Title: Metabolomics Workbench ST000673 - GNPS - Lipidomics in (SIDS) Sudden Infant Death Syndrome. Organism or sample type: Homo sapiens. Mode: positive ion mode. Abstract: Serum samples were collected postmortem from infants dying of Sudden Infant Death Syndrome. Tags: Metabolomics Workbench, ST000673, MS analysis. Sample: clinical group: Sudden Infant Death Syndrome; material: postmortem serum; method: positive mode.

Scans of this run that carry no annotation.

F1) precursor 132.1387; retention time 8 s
86.0940 → 100 | 115.0823 → 24 | 58.0649 → 12 | 73.0377 → 10 | 114.1222 → 9 | 90.0896 → 6 | 100.1103 → 6

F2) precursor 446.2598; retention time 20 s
429.2182 → 100 | 179.0332 → 83 | 340.0345 → 55 | 177.0361 → 53 | 285.0358 → 48 | 338.0379 → 44 | 287.0326 → 29 | 232.0340 → 18 | 181.0295 → 18 | 411.1955 → 15 | 411.2210 → 12 | 393.0390 → 10 | 133.0788 → 9 | 88.0608 → 9 | 196.0584 → 9 | 103.0355 → 8 | 283.0429 → 8 | 230.0381 → 8 | 234.0320 → 7 | 336.0473 → 6 | 177.1058 → 6 | 391.0457 → 6 | 279.1449 → 6 | 339.0362 → 5 | 393.2162 → 5 | 89.0587 → 4 | 323.1657 → 4 | 257.1643 → 4

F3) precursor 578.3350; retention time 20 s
561.3290 → 100 | 341.1126 → 99 | 427.1610 → 82 | 543.3181 → 65 | 561.2922 → 31 | 295.1087 → 24 | 133.0853 → 24 | 569.8537 → 23 | 561.2599 → 20 | 429.2514 → 19 | 177.1131 → 16 | 89.0610 → 15 | 561.1981 → 14 | 257.1744 → 10 | 525.3088 → 10 | 560.2219 → 10 | 560.2697 → 10 | 221.1341 → 10 | 229.1430 → 10 | 543.1762 → 9 | 415.2381 → 8 | 385.1456 → 8 | 103.0398 → 8 | 410.1346 → 7 | 235.1184 → 6 | 443.2581 → 6 | 409.1523 → 6 | 323.1004 → 6

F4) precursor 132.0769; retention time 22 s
90.0536 → 100 | 86.0952 → 29 | 87.0536 → 7 | 114.0629 → 5

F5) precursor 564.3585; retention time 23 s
564.3514 → 100 | 547.3381 → 56 | 529.3400 → 27 | 515.2661 → 21 | 511.3177 → 17 | 257.1737 → 16 | 343.2453 → 14 | 218.9393 → 13 | 136.9400 → 12 | 316.9215 → 12 | 466.2406 → 11 | 504.1965 → 10 | 302.9414 → 9 | 480.9291 → 9 | 425.2441 → 9 | 301.9492 → 9 | 300.9452 → 8 | 466.7719 → 8 | 294.8753 → 6 | 515.7816 → 6 | 415.2654 → 6 | 292.8762 → 6 | 466.9488 → 6 | 255.1632 → 6 | 464.9485 → 6 | 433.1028 → 5 | 286.8055 → 5 | 138.9373 → 5

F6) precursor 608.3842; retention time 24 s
510.2658 → 100 | 526.2336 → 85 | 330.9517 → 51 | 346.9335 → 40 | 510.9329 → 39 | 166.9490 → 38 | 559.3033 → 38 | 412.8719 → 27 | 316.9251 → 24 | 314.9029 → 23 | 234.9140 → 17 | 136.9389 → 17 | 548.2383 → 15 | 300.9461 → 15 | 591.3539 → 15 | 510.8490 → 14 | 218.9417 → 13 | 133.0811 → 13 | 351.0765 → 12 | 344.1688 → 12 | 303.1571 → 12 | 559.8036 → 11 | 138.9405 → 10 | 510.8806 → 10 | 428.9343 → 9 | 310.1127 → 9 | 332.9005 → 9 | 232.9027 → 8

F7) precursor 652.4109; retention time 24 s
292.8749 → 100 | 554.8583 → 65 | 554.2985 → 51 | 472.8593 → 50 | 456.8848 → 35 | 316.9184 → 34 | 603.3328 → 27 | 136.9393 → 24 | 603.3139 → 24 | 528.1577 → 21 | 488.8185 → 17 | 112.8951 → 16 | 390.8586 → 16 | 554.9309 → 15 | 234.9169 → 15 | 592.2518 → 13 | 218.9434 → 13 | 308.8477 → 13 | 398.9198 → 13 | 294.8721 → 12 | 617.3459 → 12 | 592.9232 → 11 | 276.8983 → 11 | 414.8979 → 11 | 317.9361 → 10 | 616.3048 → 10 | 358.9161 → 10 | 351.0985 → 10

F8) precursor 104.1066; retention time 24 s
104.1042 → 100 | 60.0818 → 66 | 58.0661 → 51 | 59.0734 → 5

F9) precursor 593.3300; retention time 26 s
593.3276 → 100 | 303.1698 → 26 | 180.1014 → 12 | 468.2492 → 12 | 344.1714 → 4 | 495.2517 → 4 | 533.2040 → 3 | 345.1701 → 2 | 343.1640 → 2 | 544.2966 → 2 | 495.1412 → 1

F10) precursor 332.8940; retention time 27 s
136.9394 → 100 | 234.9165 → 85 | 332.8944 → 35 | 315.2195 → 12 | 316.2233 → 7 | 144.9025 → 5 | 298.2090 → 4 | 251.1073 → 4

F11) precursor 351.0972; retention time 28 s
351.0962 → 100 | 316.2180 → 12 | 269.1105 → 5 | 298.1913 → 2 | 253.1265 → 2 | 291.0876 → 2 | 334.2440 → 2 | 253.0604 → 2 | 334.2074 → 2 | 269.0346 → 2 | 269.0811 → 1 | 136.9403 → 1 | 186.9922 → 1 | 131.0824 → 1 | 157.0988 → 1 | 258.1817 → 1 | 209.0835 → 1 | 298.2256 → 1 | 291.1609 → 1 | 291.0680 → 1 | 166.0923 → 1 | 232.9041 → 1 | 220.1740 → 1 | 333.2088 → 1 | 315.2024 → 1 | 269.1348 → 1 | 231.1379 → 1 | 219.1714 → 1

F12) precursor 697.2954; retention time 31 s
425.1355 → 100 | 453.1651 → 88 | 437.1929 → 33 | 455.1718 → 15 | 409.1622 → 15 | 311.1226 → 12 | 433.2351 → 8 | 427.1478 → 7 | 410.1678 → 7 | 427.1332 → 6 | 415.2028 → 6 | 688.9649 → 5 | 119.0841 → 5 | 454.1609 → 4

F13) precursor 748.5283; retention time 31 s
748.5297 → 100 | 713.4457 → 11 | 410.1646 → 3 | 415.2114 → 3 | 409.1601 → 3 | 731.5129 → 2 | 453.1675 → 2 | 454.1721 → 2 | 731.4819 → 2 | 203.1608 → 1 | 513.3379 → 1 | 189.1462 → 1 | 731.4359 → 1 | 145.1224 → 1 | 362.2525 → 1 | 159.1353 → 1 | 485.3171 → 1 | 334.2357 → 1 | 387.1806 → 1 | 257.1743 → 1 | 438.1912 → 1 | 437.1903 → 1 | 416.2131 → 1 | 133.0864 → 1 | 219.1670 → 1 | 432.2354 → 1 | 471.2940 → 1 | 247.1908 → 1

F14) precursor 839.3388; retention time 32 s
453.1654 → 100 | 425.1349 → 41 | 839.3399 → 13

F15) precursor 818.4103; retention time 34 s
415.2100 → 100 | 432.2373 → 47 | 387.1791 → 29 | 818.4087 → 24 | 404.2056 → 16 | 119.0859 → 12 | 281.1377 → 6

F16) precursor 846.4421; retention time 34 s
415.2090 → 100 | 432.2357 → 45 | 846.4368 → 17 | 119.0855 → 13 | 281.1380 → 12 | 135.0804 → 6

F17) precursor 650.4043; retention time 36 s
650.4051 → 100 | 219.1748 → 69 | 415.2122 → 20 | 119.0866 → 4

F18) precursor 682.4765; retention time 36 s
682.4798 → 100 | 415.2127 → 41 | 432.2401 → 22 | 438.1969 → 14 | 268.1439 → 9 | 437.1940 → 9 | 268.1911 → 7 | 119.0861 → 6 | 454.1701 → 4 | 281.1427 → 4 | 455.1743 → 4 | 453.1567 → 4 | 268.2363 → 3 | 634.4310 → 3 | 674.4659 → 3 | 89.0615 → 3 | 673.9595 → 3 | 159.1366 → 3 | 191.1320 → 2 | 267.2140 → 2 | 135.0821 → 2 | 131.1116 → 2 | 145.1204 → 2 | 59.0538 → 2 | 279.0897 → 2

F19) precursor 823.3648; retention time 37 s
437.1948 → 100 | 409.1623 → 26 | 823.3637 → 26

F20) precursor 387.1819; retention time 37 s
387.1839 → 100 | 105.0712 → 54 | 331.1298 → 27 | 175.0159 → 9 | 121.0646 → 9 | 267.1234 → 5 | 275.0649 → 3 | 281.1042 → 2

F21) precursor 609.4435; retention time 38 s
600.9229 → 100 | 437.1960 → 56 | 194.1175 → 41 | 195.1183 → 26 | 89.0633 → 26 | 195.1855 → 26 | 191.1268 → 25 | 133.0855 → 21 | 601.4226 → 19 | 203.1627 → 19 | 145.1225 → 17 | 159.1347 → 16 | 189.1486 → 15 | 602.4193 → 15 | 395.2615 → 15 | 147.0964 → 13 | 195.1461 → 13 | 415.2138 → 12 | 271.7009 → 12 | 307.2061 → 12 | 416.2177 → 11 | 314.7424 → 11 | 337.1063 → 10 | 177.1067 → 10 | 322.7447 → 10 | 59.0516 → 9 | 160.0408 → 9 | 131.1045 → 9

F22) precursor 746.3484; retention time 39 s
415.2106 → 100 | 432.2376 → 55 | 119.0864 → 12 | 281.1382 → 5 | 746.3510 → 5

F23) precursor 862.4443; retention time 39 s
415.2107 → 100 | 432.2386 → 47 | 431.2055 → 19 | 297.1335 → 15 | 448.2321 → 10 | 119.0861 → 10

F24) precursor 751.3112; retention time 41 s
437.1927 → 100 | 337.1042 → 14 | 751.3054 → 14

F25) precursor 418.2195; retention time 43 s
418.2187 → 100 | 119.0860 → 41 | 120.0892 → 38 | 401.2178 → 33 | 121.0935 → 11 | 135.0804 → 6 | 136.0855 → 5 | 133.0645 → 5 | 287.1879 → 4 | 400.2118 → 3 | 283.1464 → 3 | 229.1449 → 3 | 122.0968 → 2 | 341.1740 → 2 | 297.1267 → 2 | 108.0905 → 2 | 284.1471 → 2 | 107.0899 → 2 | 117.0720 → 2 | 137.0861 → 2 | 91.0581 → 2

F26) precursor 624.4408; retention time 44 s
624.4426 → 100 | 615.9269 → 9 | 437.1914 → 4 | 571.4203 → 3 | 59.0539 → 3 | 133.0873 → 3 | 89.0593 → 3 | 438.1961 → 3 | 189.1513 → 3 | 191.1277 → 2 | 616.4403 → 2 | 145.1210 → 2 | 235.1537 → 2 | 147.1005 → 2 | 210.1644 → 2 | 203.1636 → 2 | 205.1471 → 2 | 175.1285 → 1 | 177.1103 → 1 | 221.1346 → 1 | 561.4603 → 1 | 249.1689 → 1 | 210.1280 → 1 | 210.1482 → 1 | 210.1792 → 1 | 411.2782 → 1 | 101.0978 → 1 | 369.2708 → 1

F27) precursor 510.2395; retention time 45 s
493.2098 → 100 | 451.1637 → 92 | 395.1023 → 26 | 331.1294 → 25 | 510.2378 → 23 | 433.1532 → 16 | 387.1936 → 14 | 377.0895 → 11 | 475.3716 → 5

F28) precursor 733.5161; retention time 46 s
733.5177 → 100 | 437.1931 → 74 | 318.3003 → 12 | 319.3031 → 8 | 319.2244 → 7 | 438.1997 → 4

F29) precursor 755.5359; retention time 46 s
755.5259 → 100 | 416.2144 → 67 | 437.1941 → 53 | 415.2125 → 51 | 433.2424 → 19 | 417.2174 → 17 | 341.2108 → 13 | 432.2375 → 12 | 119.0860 → 11 | 418.2185 → 10 | 435.1773 → 7 | 434.2490 → 6 | 281.1406 → 5 | 120.0878 → 4 | 135.0802 → 3 | 282.1430 → 3 | 305.2475 → 3

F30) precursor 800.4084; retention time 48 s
415.2119 → 100 | 369.1832 → 60 | 386.2108 → 27 | 432.2380 → 25 | 800.4163 → 25 | 313.1194 → 13 | 119.0864 → 11 | 281.1380 → 7
